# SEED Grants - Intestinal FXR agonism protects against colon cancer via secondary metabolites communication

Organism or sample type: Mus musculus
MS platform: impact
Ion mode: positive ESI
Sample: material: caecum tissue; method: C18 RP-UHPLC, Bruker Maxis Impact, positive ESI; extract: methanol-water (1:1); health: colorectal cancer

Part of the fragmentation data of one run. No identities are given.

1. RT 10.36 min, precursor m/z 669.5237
| m/z | rel. int. |
|---|---|
| 121.097 | 2 |
| 125.135 | 3 |
| 135.119 | 2 |
| 148.121 | 3 |
| 159.115 | 2 |
| 227.126 | 3 |
| 284.295 | 2 |
| 301.177 | 100 |
| 302.178 | 10 |
| 474.325 | 2 |
| 529.151 | 2 |
| 613.463 | 4 |
| 629.567 | 2 |
| 669.524 | 43 |

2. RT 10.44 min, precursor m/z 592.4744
| m/z | rel. int. |
|---|---|
| 188.110 | 7 |
| 202.122 | 27 |
| 204.127 | 4 |
| 217.149 | 10 |
| 256.260 | 6 |
| 310.309 | 5 |
| 323.197 | 4 |
| 368.112 | 4 |
| 522.382 | 4 |
| 531.458 | 4 |
| 533.416 | 4 |
| 576.433 | 17 |
| 576.491 | 4 |
| 577.445 | 9 |
| 590.456 | 5 |
| 590.822 | 6 |
| 592.476 | 100 |

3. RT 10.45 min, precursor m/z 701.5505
| m/z | rel. int. |
|---|---|
| 184.073 | 95 |
| 185.077 | 3 |
| 333.204 | 100 |
| 334.208 | 17 |
| 369.352 | 3 |
| 701.550 | 62 |

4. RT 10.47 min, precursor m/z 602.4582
| m/z | rel. int. |
|---|---|
| 93.069 | 4 |
| 134.095 | 5 |
| 140.085 | 5 |
| 203.082 | 5 |
| 219.126 | 4 |
| 247.180 | 4 |
| 281.138 | 4 |
| 291.231 | 4 |
| 321.138 | 20 |
| 321.176 | 5 |
| 322.140 | 12 |
| 323.148 | 11 |
| 338.166 | 4 |
| 348.193 | 10 |
| 349.159 | 4 |
| 404.222 | 6 |
| 433.262 | 4 |
| 446.269 | 4 |
| 447.277 | 4 |
| 474.299 | 5 |
| 503.350 | 4 |
| 516.361 | 7 |
| 517.347 | 5 |
| 532.371 | 4 |
| 544.377 | 4 |
| 556.180 | 4 |
| 558.033 | 5 |
| 573.415 | 4 |
| 574.450 | 5 |
| 587.436 | 8 |
| 588.444 | 8 |
| 599.474 | 4 |
| 600.494 | 6 |
| 602.458 | 100 |

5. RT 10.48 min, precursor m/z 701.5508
| m/z | rel. int. |
|---|---|
| 124.999 | 3 |
| 184.074 | 63 |
| 185.077 | 3 |
| 333.204 | 100 |
| 334.208 | 14 |
| 701.551 | 61 |

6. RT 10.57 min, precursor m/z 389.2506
| m/z | rel. int. |
|---|---|
| 98.919 | 5 |
| 123.084 | 6 |
| 124.088 | 10 |
| 136.072 | 6 |
| 186.065 | 7 |
| 189.172 | 6 |
| 198.109 | 8 |
| 299.054 | 5 |
| 313.197 | 6 |
| 318.195 | 5 |
| 360.176 | 5 |
| 387.204 | 9 |
| 387.236 | 22 |
| 387.268 | 13 |
| 387.315 | 7 |
| 389.251 | 100 |

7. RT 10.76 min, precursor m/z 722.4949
| m/z | rel. int. |
|---|---|
| 146.986 | 3 |
| 147.117 | 2 |
| 156.143 | 3 |
| 161.093 | 3 |
| 321.279 | 2 |
| 363.167 | 3 |
| 383.139 | 3 |
| 439.203 | 19 |
| 440.206 | 3 |
| 448.285 | 2 |
| 495.266 | 71 |
| 496.270 | 31 |
| 497.275 | 7 |
| 542.492 | 9 |
| 543.497 | 2 |
| 551.330 | 100 |
| 552.332 | 41 |
| 553.341 | 3 |
| 607.389 | 52 |
| 608.395 | 36 |
| 609.394 | 6 |
| 610.400 | 2 |
| 663.455 | 29 |
| 664.455 | 9 |
| 665.459 | 2 |
| 665.513 | 4 |
| 666.483 | 8 |
| 666.562 | 2 |
| 667.511 | 3 |
| 685.440 | 12 |

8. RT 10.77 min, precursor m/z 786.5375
| m/z | rel. int. |
|---|---|
| 123.091 | 4 |
| 124.087 | 17 |
| 124.127 | 2 |
| 125.000 | 3 |
| 125.080 | 8 |
| 125.109 | 3 |
| 126.087 | 2 |
| 146.984 | 12 |
| 184.074 | 100 |
| 185.076 | 12 |
| 186.074 | 4 |
| 265.266 | 3 |
| 266.241 | 3 |
| 266.280 | 2 |
| 339.354 | 3 |
| 379.199 | 3 |
| 439.211 | 2 |
| 495.264 | 6 |
| 542.487 | 3 |
| 551.333 | 3 |
| 551.360 | 3 |
| 552.339 | 4 |
| 578.528 | 4 |
| 579.563 | 2 |
| 600.504 | 9 |
| 607.385 | 5 |
| 608.405 | 5 |
| 663.445 | 3 |
| 664.472 | 2 |
| 666.509 | 5 |
| 691.536 | 2 |
| 724.496 | 6 |
| 725.487 | 3 |
| 782.558 | 2 |
| 783.570 | 6 |
| 784.593 | 4 |

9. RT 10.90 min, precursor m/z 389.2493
| m/z | rel. int. |
|---|---|
| 207.029 | 17 |
| 227.016 | 16 |
| 281.032 | 14 |
| 387.189 | 18 |
| 387.238 | 100 |
| 387.277 | 53 |

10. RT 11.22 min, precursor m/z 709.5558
| m/z | rel. int. |
|---|---|
| 148.117 | 5 |
| 224.061 | 5 |
| 341.211 | 100 |
| 342.213 | 8 |
| 660.466 | 5 |
| 706.523 | 5 |
| 707.460 | 6 |
| 709.556 | 47 |

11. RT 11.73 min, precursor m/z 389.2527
| m/z | rel. int. |
|---|---|
| 133.105 | 6 |
| 172.100 | 5 |
| 197.112 | 7 |
| 298.184 | 5 |
| 299.123 | 5 |
| 387.242 | 19 |
| 389.251 | 100 |

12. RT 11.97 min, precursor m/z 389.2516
| m/z | rel. int. |
|---|---|
| 154.101 | 4 |
| 267.005 | 5 |
| 271.128 | 5 |
| 329.190 | 5 |
| 387.233 | 52 |
| 387.269 | 22 |
| 389.250 | 100 |

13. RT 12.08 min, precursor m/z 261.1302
| m/z | rel. int. |
|---|---|
| 92.050 | 5 |
| 107.065 | 4 |
| 119.084 | 4 |
| 121.064 | 5 |
| 123.080 | 5 |
| 124.092 | 4 |
| 132.078 | 5 |
| 146.071 | 4 |
| 149.060 | 7 |
| 158.072 | 3 |
| 159.092 | 5 |
| 161.094 | 10 |
| 163.090 | 5 |
| 163.109 | 6 |
| 163.169 | 5 |
| 177.105 | 4 |
| 178.103 | 5 |
| 178.122 | 6 |
| 185.085 | 5 |
| 188.116 | 5 |
| 189.095 | 6 |
| 190.119 | 4 |
| 191.132 | 4 |
| 198.104 | 4 |
| 199.113 | 4 |
| 203.078 | 4 |
| 203.126 | 5 |
| 204.113 | 6 |
| 206.126 | 3 |
| 218.136 | 5 |
| 219.161 | 6 |
| 246.178 | 4 |
| 258.172 | 4 |
| 259.141 | 4 |
| 259.166 | 9 |
| 261.130 | 100 |

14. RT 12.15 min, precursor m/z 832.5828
| m/z | rel. int. |
|---|---|
| 86.097 | 3 |
| 109.102 | 2 |
| 146.982 | 71 |
| 147.985 | 2 |
| 164.992 | 6 |
| 184.073 | 100 |
| 185.076 | 5 |
| 489.234 | 2 |
| 515.253 | 2 |
| 526.327 | 2 |
| 575.501 | 4 |
| 625.521 | 12 |
| 626.521 | 7 |
| 627.537 | 15 |
| 628.539 | 9 |
| 645.485 | 3 |
| 646.489 | 7 |
| 647.502 | 56 |
| 648.506 | 33 |
| 649.518 | 52 |
| 650.521 | 22 |
| 651.523 | 3 |
| 770.481 | 3 |
| 771.496 | 36 |
| 772.499 | 22 |
| 773.509 | 37 |
| 774.516 | 15 |
| 775.518 | 5 |
| 829.557 | 5 |
| 830.568 | 42 |
| 832.581 | 51 |

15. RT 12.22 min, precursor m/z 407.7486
| m/z | rel. int. |
|---|---|
| 86.098 | 19 |
| 124.999 | 53 |
| 131.000 | 13 |
| 140.984 | 12 |
| 143.001 | 9 |
| 157.014 | 9 |
| 163.014 | 94 |
| 167.035 | 10 |
| 169.014 | 9 |
| 170.995 | 21 |
| 174.990 | 23 |
| 176.982 | 10 |
| 178.980 | 8 |
| 181.025 | 26 |
| 183.030 | 8 |
| 184.072 | 69 |
| 185.009 | 20 |
| 187.007 | 7 |
| 189.004 | 33 |
| 190.999 | 13 |
| 199.026 | 9 |
| 203.021 | 13 |
| 225.043 | 11 |
| 240.100 | 10 |
| 255.068 | 10 |
| 283.113 | 9 |
| 331.135 | 10 |
| 333.151 | 41 |
| 334.166 | 21 |
| 335.166 | 100 |
| 336.168 | 23 |
| 337.171 | 13 |
| 351.162 | 19 |
| 352.177 | 10 |
| 353.177 | 23 |
| 355.192 | 12 |

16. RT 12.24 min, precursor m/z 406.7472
| m/z | rel. int. |
|---|---|
| 86.096 | 9 |
| 125.000 | 37 |
| 131.000 | 7 |
| 136.998 | 7 |
| 151.017 | 7 |
| 157.014 | 8 |
| 161.008 | 6 |
| 163.014 | 71 |
| 170.996 | 8 |
| 174.989 | 12 |
| 178.979 | 6 |
| 181.024 | 17 |
| 184.072 | 50 |
| 185.009 | 8 |
| 189.004 | 14 |
| 199.023 | 7 |
| 214.938 | 7 |
| 237.053 | 7 |
| 243.066 | 8 |
| 255.067 | 13 |
| 256.003 | 11 |
| 281.098 | 9 |
| 283.108 | 9 |
| 327.161 | 7 |
| 331.134 | 14 |
| 333.149 | 43 |
| 334.165 | 21 |
| 335.165 | 100 |
| 336.167 | 19 |
| 337.176 | 10 |
| 337.203 | 11 |
| 351.161 | 25 |
| 352.177 | 13 |
| 353.177 | 31 |
| 354.183 | 8 |
| 355.195 | 19 |

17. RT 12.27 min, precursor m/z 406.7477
| m/z | rel. int. |
|---|---|
| 86.098 | 6 |
| 98.984 | 5 |
| 124.999 | 37 |
| 163.015 | 54 |
| 166.060 | 5 |
| 178.978 | 6 |
| 179.049 | 5 |
| 181.026 | 10 |
| 184.072 | 35 |
| 214.939 | 10 |
| 237.055 | 10 |
| 237.991 | 8 |
| 238.065 | 5 |
| 241.053 | 5 |
| 255.067 | 18 |
| 255.998 | 14 |
| 274.014 | 6 |
| 281.096 | 5 |
| 283.112 | 11 |
| 309.147 | 5 |
| 319.194 | 9 |
| 327.160 | 8 |
| 331.134 | 22 |
| 331.212 | 6 |
| 332.138 | 6 |
| 333.151 | 59 |
| 334.168 | 14 |
| 335.165 | 100 |
| 336.170 | 19 |
| 337.204 | 32 |
| 347.187 | 9 |
| 349.148 | 8 |
| 351.158 | 28 |
| 352.172 | 7 |
| 353.174 | 26 |
| 355.190 | 18 |

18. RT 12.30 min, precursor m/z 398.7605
| m/z | rel. int. |
|---|---|
| 113.965 | 5 |
| 115.958 | 20 |
| 125.000 | 22 |
| 128.984 | 6 |
| 131.974 | 12 |
| 133.969 | 55 |
| 134.973 | 5 |
| 148.958 | 5 |
| 151.980 | 19 |
| 163.014 | 23 |
| 184.072 | 38 |
| 196.931 | 8 |
| 214.941 | 14 |
| 227.924 | 6 |
| 247.934 | 8 |
| 256.003 | 31 |
| 264.261 | 7 |
| 269.938 | 5 |
| 274.011 | 15 |
| 311.950 | 5 |
| 313.204 | 8 |
| 319.191 | 39 |
| 320.200 | 5 |
| 323.218 | 5 |
| 331.212 | 17 |
| 332.942 | 7 |
| 335.170 | 6 |
| 337.204 | 100 |
| 338.204 | 17 |
| 339.214 | 9 |
| 351.956 | 5 |
| 355.216 | 20 |
| 356.218 | 7 |
| 373.974 | 6 |
| 375.220 | 6 |
| 393.969 | 9 |
